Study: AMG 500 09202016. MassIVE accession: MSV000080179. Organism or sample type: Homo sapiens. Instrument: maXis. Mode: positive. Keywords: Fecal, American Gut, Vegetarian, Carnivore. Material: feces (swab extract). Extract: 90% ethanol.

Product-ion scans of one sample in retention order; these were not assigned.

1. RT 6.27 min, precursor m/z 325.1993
++++ (over 60%) | 325.1969
++ (5 to 25%) | 283.2585 / 281.0698 / 279.2043 / 261.2144 / 234.2308 / 233.2251 / 198.1403 / 189.0647 / 186.2233 / 151.1495 / 150.1020 / 131.1078 / 126.1287
+ (up to 5%) | 136.8573

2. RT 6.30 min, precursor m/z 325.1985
++++ (over 60%) | 325.1967
++ (5 to 25%) | 307.2592 / 241.2130 / 184.2022 / 153.1253 / 97.0958
+ (up to 5%) | 323.1649 / 289.1772 / 207.1337 / 124.0857

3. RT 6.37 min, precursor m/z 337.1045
++++ (over 60%) | 337.1037
++ (5 to 25%) | 321.3088 / 297.1865 / 147.1136 / 143.1073 / 139.1086 / 123.1199 / 97.0983 / 85.0998
+ (up to 5%) | 335.3125 / 224.1312 / 224.1086 / 217.1232

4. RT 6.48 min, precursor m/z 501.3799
++++ (over 60%) | 483.3659 / 227.1248
+++ (25 to 60%) | 484.3693 / 313.2747 / 245.1349
++ (5 to 25%) | 499.3297 / 314.2781 / 257.0252 / 228.1248 / 189.1122 / 165.0186 / 153.0913 / 125.0951 / 97.1024
+ (up to 5%) | 499.3728 / 283.2630 / 107.0859 / 81.0605

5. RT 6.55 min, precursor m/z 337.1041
++++ (over 60%) | 337.1037
++ (5 to 25%) | 268.3064
+ (up to 5%) | 335.2168 / 297.1526 / 296.3286 / 282.2765 / 263.2118 / 250.1226 / 238.1609 / 237.0793 / 226.2087 / 220.1181 / 209.1881 / 195.1128 / 184.2066 / 165.1706 / 137.1289 / 133.0991

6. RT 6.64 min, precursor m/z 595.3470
++++ (over 60%) | 595.3448
++ (5 to 25%) | 593.4197 / 592.3992 / 577.4861 / 575.4695 / 557.4540 / 539.2798 / 403.3568 / 165.1250 / 137.1297 / 95.0836
+ (up to 5%) | 592.4540 / 577.4316 / 391.3563 / 217.1245 / 209.1482 / 135.1180 / 97.1004

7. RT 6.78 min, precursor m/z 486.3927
++++ (over 60%) | 486.3951
++ (5 to 25%) | 484.3742 / 483.3656 / 107.0838
+ (up to 5%) | 470.3679 / 469.3715 / 468.3829 / 313.2725 / 243.1720 / 217.1217 / 165.0898 / 159.1171 / 149.1309 / 128.0194 / 127.1122 / 112.1111 / 109.1028 / 81.0694

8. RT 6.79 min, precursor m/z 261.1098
++++ (over 60%) | 261.1083
++ (5 to 25%) | 246.1204 / 203.0968 / 190.1215

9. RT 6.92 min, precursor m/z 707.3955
++++ (over 60%) | 707.3984 / 184.0724
++ (5 to 25%) | 705.4352 / 704.5838 / 703.5673 / 652.3361 / 651.3344 / 578.2723 / 577.2633 / 521.1952 / 505.2768 / 233.1789 / 185.0763 / 175.1311 / 125.0002 / 117.0897 / 108.0852 / 87.0425

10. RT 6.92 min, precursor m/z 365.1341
++++ (over 60%) | 365.1393
++ (5 to 25%) | 363.1889 / 350.3465 / 349.3512 / 331.3387 / 251.2137 / 196.1179 / 193.1041 / 191.1740 / 171.1340 / 164.1528 / 153.1322 / 149.1361 / 133.0972 / 125.0693 / 117.0749 / 105.0354 / 95.0811

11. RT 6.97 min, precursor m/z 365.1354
++++ (over 60%) | 365.1356
++ (5 to 25%) | 363.3189 / 349.3401 / 349.1843 / 253.1910 / 251.0805 / 243.0616 / 232.1367 / 231.1369 / 223.1901 / 223.1100 / 204.1800 / 191.1537 / 163.0528 / 149.0226 / 135.1071 / 133.0981 / 95.0852

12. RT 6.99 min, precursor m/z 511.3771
++++ (over 60%) | 451.3578
+++ (25 to 60%) | 511.3749 / 391.3347 / 254.1729 / 203.1808 / 201.1649 / 135.1145 / 119.0836
++ (5 to 25%) | 392.3345 / 264.2025 / 227.2030 / 207.1058 / 187.1485 / 175.1489 / 173.1256 / 171.1168 / 145.0963 / 133.0836

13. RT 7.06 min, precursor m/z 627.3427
++++ (over 60%) | 627.3445
+++ (25 to 60%) | 571.2774
++ (5 to 25%) | 625.4869 / 572.2850 / 515.2162 / 460.1608 / 459.1564 / 403.2106 / 403.0912 / 391.1252 / 365.1153 / 350.0899 / 347.1462 / 335.0731 / 309.0514 / 217.9976 / 153.0529 / 125.0586

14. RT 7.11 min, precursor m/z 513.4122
++++ (over 60%) | 513.4089
++ (5 to 25%) | 511.4417 / 511.3968 / 342.2753
+ (up to 5%) | 510.4840 / 493.3595 / 469.3701 / 454.3805 / 413.3528 / 339.2629 / 325.1024 / 195.1464 / 192.1031 / 188.1526 / 185.1222 / 173.0739 / 155.1033 / 95.0817

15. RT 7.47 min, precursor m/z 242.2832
++++ (over 60%) | 242.2835
++ (5 to 25%) | 85.1033

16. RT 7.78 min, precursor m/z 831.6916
++++ (over 60%) | 311.2938 / 283.2627
++ (5 to 25%) | 312.2967 / 284.2677

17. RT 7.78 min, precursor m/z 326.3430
++++ (over 60%) | 326.3409
++ (5 to 25%) | 88.0764
+ (up to 5%) | 289.1911 / 228.2374 / 219.1714 / 201.1626 / 197.1235 / 178.9835 / 175.1082 / 166.0914 / 158.1446 / 156.9868 / 111.0796 / 102.0888 / 87.0391 / 81.0687

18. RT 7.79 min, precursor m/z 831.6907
++++ (over 60%) | 311.2939 / 283.2625
++ (5 to 25%) | 312.2965 / 284.2653

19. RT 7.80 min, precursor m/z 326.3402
++++ (over 60%) | 326.3409
++ (5 to 25%) | 93.0689
+ (up to 5%) | 324.1860 / 289.2902 / 269.1385 / 265.2598 / 241.9927 / 214.2121 / 159.1189 / 158.1026 / 134.1098 / 114.0859 / 102.0863 / 95.0854

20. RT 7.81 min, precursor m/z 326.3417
++++ (over 60%) | 326.3420
++ (5 to 25%) | 324.3289 / 280.1999 / 268.1200 / 256.2678 / 254.2459 / 229.1569 / 136.9984 / 117.0721 / 111.1166 / 102.0832 / 97.0627 / 88.0765
+ (up to 5%) | 324.7700 / 213.1231

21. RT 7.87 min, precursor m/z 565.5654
++++ (over 60%) | 565.5677 / 310.3101 / 282.2785
+++ (25 to 60%) | 327.3367 / 309.3257 / 299.3058
++ (5 to 25%) | 518.5351 / 328.3398 / 311.3132 / 283.2814 / 281.2938 / 123.1177
+ (up to 5%) | 547.5725 / 546.3259 / 519.5428 / 368.3499 / 284.2811 / 210.8450

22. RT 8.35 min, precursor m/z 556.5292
++++ (over 60%) | 538.5200
+++ (25 to 60%) | 556.5306 / 284.2933
++ (5 to 25%) | 540.5322 / 539.5226 / 521.5106 / 520.5115 / 302.3045 / 285.2962 / 267.2841 / 266.2832 / 254.2841 / 254.2477 / 81.0684
+ (up to 5%) | 553.4401 / 502.5026 / 313.2725 / 83.0835

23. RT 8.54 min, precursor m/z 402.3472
++++ (over 60%) | 402.3470
++ (5 to 25%) | 177.0892 / 163.0730 / 137.0587 / 136.0506
+ (up to 5%) | 400.3998 / 192.1105 / 191.1052 / 178.0930 / 159.0739 / 151.0722 / 150.0654 / 138.0661 / 131.0871 / 121.0619 / 109.0652 / 108.0558 / 83.0840

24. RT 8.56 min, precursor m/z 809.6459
++++ (over 60%) | 809.6497
+ (up to 5%) | 807.5916 / 806.6923 / 805.6910 / 312.2965 / 311.2938 / 284.2653 / 283.2633 / 117.0855

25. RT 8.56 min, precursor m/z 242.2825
++++ (over 60%) | 224.5109 / 83.0839

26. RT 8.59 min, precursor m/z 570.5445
++++ (over 60%) | 570.5460 / 552.5360
+++ (25 to 60%) | 553.5383 / 284.2949
++ (5 to 25%) | 554.5389 / 534.5236 / 298.3101 / 285.2972 / 268.2636 / 266.2827 / 254.2834 / 109.1033
+ (up to 5%) | 568.4833 / 535.5200 / 308.2958 / 302.3026 / 95.0850 / 81.0701

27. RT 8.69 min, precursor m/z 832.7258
++++ (over 60%) | 832.7244
++ (5 to 25%) | 311.2921 / 283.2621
+ (up to 5%) | 830.7180 / 829.5724 / 312.3015 / 310.2781 / 309.2803 / 284.2634 / 262.1783 / 179.1067 / 175.1350 / 151.0736 / 117.0892 / 99.0802 / 87.0419 / 81.0710 / 79.0682

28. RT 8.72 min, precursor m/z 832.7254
++++ (over 60%) | 832.7255
+++ (25 to 60%) | 311.2941
++ (5 to 25%) | 830.7159 / 284.2682 / 283.2633
+ (up to 5%) | 829.6410 / 829.5988 / 546.5329 / 425.2889 / 344.2173 / 312.2977 / 309.2782 / 217.1181 / 203.1286 / 149.0960 / 135.0833 / 101.0972 / 87.0447

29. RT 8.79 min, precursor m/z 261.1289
++++ (over 60%) | 261.1292
++ (5 to 25%) | 259.1105 / 205.0893 / 200.2002 / 133.0954

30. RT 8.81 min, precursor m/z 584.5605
++++ (over 60%) | 584.5612 / 566.5510
+++ (25 to 60%) | 567.5506 / 298.3116 / 280.2962
++ (5 to 25%) | 568.5554 / 548.5418 / 411.3673 / 299.3132 / 286.2749 / 281.3020 / 280.2576 / 268.3029 / 268.2632 / 123.1185 / 95.0838
+ (up to 5%) | 530.5226 / 340.3233

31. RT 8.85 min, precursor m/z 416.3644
++++ (over 60%) | 416.3645
+++ (25 to 60%) | 151.0744
++ (5 to 25%) | 191.1059 / 177.0903 / 152.0794 / 150.0661
+ (up to 5%) | 205.1212 / 123.0792

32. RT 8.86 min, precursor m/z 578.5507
++++ (over 60%) | 578.5507
+++ (25 to 60%) | 532.5466
++ (5 to 25%) | 533.5462 / 424.4160 / 378.4069 / 284.2559 / 238.2528
+ (up to 5%) | 560.5395 / 464.4850 / 425.4138 / 406.4090 / 400.3974 / 310.3483 / 285.2613 / 266.2460 / 210.1840 / 95.0843 / 86.0989

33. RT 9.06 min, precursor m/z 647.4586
++++ (over 60%) | 647.4585
++ (5 to 25%) | 441.2895 / 347.1776 / 291.1131 / 235.0522 / 147.1159
+ (up to 5%) | 630.4778 / 535.2949 / 479.2722 / 385.2297 / 348.1823 / 292.1159 / 289.0948 / 236.0553 / 189.1657 / 189.1285 / 148.1223 / 133.1014

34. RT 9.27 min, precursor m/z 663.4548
++++ (over 60%) | 663.4549 / 607.3920 / 495.2658 / 439.2021 / 327.0766
+++ (25 to 60%) | 608.3918 / 551.3293 / 383.1399 / 251.0470
++ (5 to 25%) | 552.3245 / 496.2695 / 440.2027 / 384.1419 / 328.0804 / 307.1068 / 252.0502
+ (up to 5%) | 551.2707 / 147.1141

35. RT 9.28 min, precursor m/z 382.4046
++++ (over 60%) | 382.4013
++ (5 to 25%) | 349.1857 / 284.2865 / 227.0989 / 224.1599 / 178.0455 / 154.0648 / 117.0715 / 97.1011 / 89.0559

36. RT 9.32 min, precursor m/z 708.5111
++++ (over 60%) | 663.4506 / 495.2664
+++ (25 to 60%) | 664.4595 / 607.3863 / 439.2043 / 327.0793
++ (5 to 25%) | 708.5150 / 705.4805 / 665.4648 / 608.4022 / 552.3353 / 551.3255 / 496.2656 / 440.2014 / 383.1413 / 328.0815 / 251.0451
+ (up to 5%) | 85.0988

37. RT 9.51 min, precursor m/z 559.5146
++++ (over 60%) | 559.5173
+ (up to 5%) | 557.9274 / 557.5312 / 557.4237 / 556.3508 / 516.3170 / 515.3231 / 313.2840 / 308.2961 / 289.1834 / 279.2332 / 257.1630 / 149.1309 / 147.1177 / 147.0854 / 147.0444 / 88.0781 / 87.0398

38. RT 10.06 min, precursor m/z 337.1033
++++ (over 60%) | 337.1036
++ (5 to 25%) | 335.1230 / 323.1073 / 250.8929 / 246.9456 / 224.1273 / 223.2041 / 202.0363 / 181.1279 / 165.1499 / 134.1042 / 125.0950 / 99.0760

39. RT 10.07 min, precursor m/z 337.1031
++++ (over 60%) | 337.1026
++ (5 to 25%) | 321.3331 / 319.2296 / 276.8751 / 252.9174 / 204.8917 / 95.0880
+ (up to 5%) | 165.0709

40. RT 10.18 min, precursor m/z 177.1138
++++ (over 60%) | 148.0833
+++ (25 to 60%) | 153.9346 / 136.0886 / 129.8648 / 124.0854 / 116.9725
++ (5 to 25%) | 171.9457 / 153.9555 / 140.9499 / 139.9875 / 138.9749 / 135.9171 / 119.0472 / 118.9655 / 118.9404 / 117.9797 / 76.9330

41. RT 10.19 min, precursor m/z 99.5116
++++ (over 60%) | 97.0079
+++ (25 to 60%) | 96.0088
++ (5 to 25%) | 98.0047 / 91.9656 / 88.0669 / 88.0031 / 87.0037 / 83.9968 / 83.0017

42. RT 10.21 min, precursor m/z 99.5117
++++ (over 60%) | 97.0087
+++ (25 to 60%) | 88.0033
++ (5 to 25%) | 98.0066 / 96.0109 / 94.9130 / 87.0034
+ (up to 5%) | 97.9072 / 96.1087 / 89.0000 / 83.9961 / 78.9944

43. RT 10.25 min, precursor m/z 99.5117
++++ (over 60%) | 97.0087 / 96.0083 / 87.0036
++ (5 to 25%) | 98.0061 / 88.0038
+ (up to 5%) | 90.9453 / 88.0245 / 77.9984

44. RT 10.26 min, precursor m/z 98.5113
++++ (over 60%) | 96.0087
+++ (25 to 60%) | 87.0037
++ (5 to 25%) | 97.0063 / 95.0121 / 90.9456 / 86.0034
+ (up to 5%) | 87.0838

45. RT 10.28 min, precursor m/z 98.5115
++++ (over 60%) | 87.0038
+++ (25 to 60%) | 96.0091
++ (5 to 25%) | 97.0106 / 95.0109 / 90.9470 / 87.0369 / 86.0262 / 86.0049 / 77.9970
+ (up to 5%) | 95.0284 / 88.0034

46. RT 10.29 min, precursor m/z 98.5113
++++ (over 60%) | 96.0076 / 87.0030
++ (5 to 25%) | 97.0106 / 95.0303 / 95.0100 / 88.0046 / 86.0060
+ (up to 5%) | 96.1031 / 95.1023 / 88.0206 / 79.0181

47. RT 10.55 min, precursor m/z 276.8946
++++ (over 60%) | 253.8800 / 231.9317 / 213.9200 / 203.9340 / 201.9230 / 169.9305
+++ (25 to 60%) | 276.8961 / 236.9327 / 226.8903 / 215.9021 / 211.9301 / 204.9437 / 186.9306 / 183.9090 / 178.8880 / 177.8628 / 168.9228 / 162.8736

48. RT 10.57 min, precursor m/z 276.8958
++++ (over 60%) | 231.9312 / 213.9192
+++ (25 to 60%) | 276.8948 / 253.8807 / 236.9415 / 226.8920 / 214.9175 / 203.9343 / 183.9075 / 169.9284 / 168.9262
++ (5 to 25%) | 254.9470 / 254.8807 / 253.0061 / 252.8682 / 213.8835 / 190.8743 / 180.8878

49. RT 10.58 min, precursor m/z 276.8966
++++ (over 60%) | 253.8788 / 213.9227
+++ (25 to 60%) | 252.8714 / 231.9326 / 215.9020 / 203.9389 / 183.9106
++ (5 to 25%) | 276.8936 / 254.9400 / 251.8818 / 229.9415 / 213.8853 / 211.8854 / 201.9209 / 185.9248 / 178.9221 / 168.9256 / 163.8850

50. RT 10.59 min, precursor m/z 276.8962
++++ (over 60%) | 231.9336 / 213.9223
+++ (25 to 60%) | 254.9477 / 253.8779 / 226.8907 / 203.9383
++ (5 to 25%) | 267.9088 / 249.9497 / 236.9402 / 219.9311 / 215.8997 / 214.8882 / 213.8847 / 204.9460 / 201.9192 / 191.8798 / 185.9274 / 168.9237

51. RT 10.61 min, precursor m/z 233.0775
++++ (over 60%) | 233.0786
++ (5 to 25%) | 228.9579 / 226.9536 / 225.0644 / 221.8861 / 214.9185 / 212.9269 / 211.9349 / 209.9470 / 209.0607 / 207.9651 / 204.9409 / 186.9545 / 165.9152 / 155.9647 / 148.9321 / 142.9669 / 137.9694

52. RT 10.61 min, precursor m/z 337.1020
++++ (over 60%) | 337.1038
++ (5 to 25%) | 331.8530 / 312.3412 / 302.8701 / 299.3539 / 289.8661 / 281.1043 / 266.1130 / 260.8321 / 251.8486 / 240.0569 / 195.9863 / 189.8830 / 179.0490 / 145.1003 / 126.9812 / 89.0564 / 85.1017

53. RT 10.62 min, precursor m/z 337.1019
++++ (over 60%) | 337.1026
+++ (25 to 60%) | 105.0354
++ (5 to 25%) | 314.8253 / 310.3462 / 295.8985 / 288.8175 / 283.9077 / 278.8038 / 264.8693 / 255.8158 / 255.0609 / 226.8938 / 200.9855 / 199.8647 / 175.0098 / 174.0130 / 168.9948 / 165.0348

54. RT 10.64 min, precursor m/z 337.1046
++++ (over 60%) | 337.1043
++ (5 to 25%) | 335.1626 / 315.3287 / 313.0566 / 311.8560 / 311.0585 / 305.3540 / 304.3688 / 301.8602 / 293.1189 / 257.9852 / 229.9949 / 197.0151 / 150.9725 / 129.9611 / 105.0344 / 93.0689 / 89.0594

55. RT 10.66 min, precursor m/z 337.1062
++++ (over 60%) | 337.1025
++ (5 to 25%) | 335.2145 / 335.1687 / 333.1635 / 320.3425 / 313.8533 / 311.9936 / 300.8546 / 290.8646 / 276.8778 / 271.8421 / 270.0873 / 252.0754 / 226.8938 / 196.9010 / 157.0145 / 150.9812 / 105.0333

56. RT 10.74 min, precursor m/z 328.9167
++++ (over 60%) | 282.8795
+++ (25 to 60%) | 263.9016 / 226.8912 / 208.8799
++ (5 to 25%) | 300.9625 / 283.8915 / 281.9133 / 265.9046 / 264.9067 / 264.8678 / 225.9027 / 224.8970 / 215.9139 / 197.8887 / 195.8776 / 190.8708 / 180.8919 / 179.8813

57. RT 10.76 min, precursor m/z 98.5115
++++ (over 60%) | 96.0090 / 87.0028
+++ (25 to 60%) | 86.0059
++ (5 to 25%) | 90.9500 / 77.9977

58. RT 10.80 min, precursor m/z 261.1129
++++ (over 60%) | 261.1094
+++ (25 to 60%) | 232.8916 / 150.9718
++ (5 to 25%) | 259.1088 / 243.8992 / 237.9419 / 227.9562 / 227.8992 / 222.8641 / 175.0601 / 163.8763 / 128.8679 / 127.8626 / 115.0750 / 97.9652

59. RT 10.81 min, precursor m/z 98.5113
++++ (over 60%) | 96.0090 / 87.0032
+++ (25 to 60%) | 95.0120
++ (5 to 25%) | 90.9455 / 86.0050 / 78.0003
+ (up to 5%) | 86.0392

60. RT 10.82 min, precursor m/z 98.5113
++++ (over 60%) | 96.0087
+++ (25 to 60%) | 87.0046
++ (5 to 25%) | 95.0101 / 90.9440
+ (up to 5%) | 87.0379
